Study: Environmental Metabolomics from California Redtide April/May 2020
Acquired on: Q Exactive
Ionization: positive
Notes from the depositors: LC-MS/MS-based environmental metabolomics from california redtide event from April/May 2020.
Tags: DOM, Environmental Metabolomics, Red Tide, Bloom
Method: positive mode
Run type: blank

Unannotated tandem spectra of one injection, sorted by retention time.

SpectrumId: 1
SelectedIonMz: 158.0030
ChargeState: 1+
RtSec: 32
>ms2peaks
78.998 : 18.08, 97.008 : 50.63, 106.992 : 85.30, 116.962 : 1.25,
125.003 : 100.00, 130.008 : 1.20, 158.003 : 3.73

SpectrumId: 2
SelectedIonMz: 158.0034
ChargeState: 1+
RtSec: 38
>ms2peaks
78.998 : 18.25, 84.960 : 1.05, 97.008 : 49.76, 106.992 : 89.50,
125.003 : 100.00, 130.008 : 1.50, 148.018 : 1.05, 158.003 : 3.74

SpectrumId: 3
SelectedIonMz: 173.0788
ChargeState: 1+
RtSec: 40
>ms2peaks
88.969 : 1.36, 90.904 : 1.72, 90.948 : 1.10, 97.008 : 0.70,
99.004 : 2.41, 104.009 : 0.66, 105.935 : 2.71, 113.964 : 0.97,
114.972 : 0.52, 122.019 : 14.44, 123.945 : 2.62, 128.951 : 8.89,
131.930 : 1.44, 132.004 : 7.31, 146.961 : 4.36, 149.940 : 4.84,
149.959 : 0.95, 150.014 : 21.88, 173.078 : 100.00

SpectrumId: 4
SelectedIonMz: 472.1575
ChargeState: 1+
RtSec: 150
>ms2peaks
86.097 : 15.93, 104.107 : 1.14, 125.000 : 6.89, 184.073 : 100.00,
472.157 : 10.71

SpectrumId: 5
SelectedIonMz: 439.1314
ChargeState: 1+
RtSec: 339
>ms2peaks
102.975 : 2.19, 231.060 : 100.00, 271.053 : 41.24, 439.133 : 13.87

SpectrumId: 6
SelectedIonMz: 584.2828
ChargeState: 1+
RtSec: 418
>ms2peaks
86.097 : 14.79, 104.108 : 2.30, 125.000 : 6.65, 184.073 : 100.00,
584.283 : 13.87

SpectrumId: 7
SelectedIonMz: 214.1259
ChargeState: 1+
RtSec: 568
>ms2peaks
102.001 : 100.00, 214.126 : 50.10

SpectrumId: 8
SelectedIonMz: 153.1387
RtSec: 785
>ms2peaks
79.997 : 8.39, 84.960 : 6.10, 88.005 : 5.37, 88.953 : 10.29,
89.002 : 100.00, 97.010 : 3.17, 98.008 : 60.30, 100.015 : 14.92,
101.011 : 27.76, 102.022 : 3.45, 110.017 : 4.87, 111.969 : 64.79,
112.018 : 30.30, 115.964 : 4.58, 117.960 : 55.42, 118.968 : 6.15,
127.990 : 4.21, 129.979 : 18.86, 130.017 : 8.43, 135.970 : 27.61,
140.975 : 15.11, 153.139 : 37.35
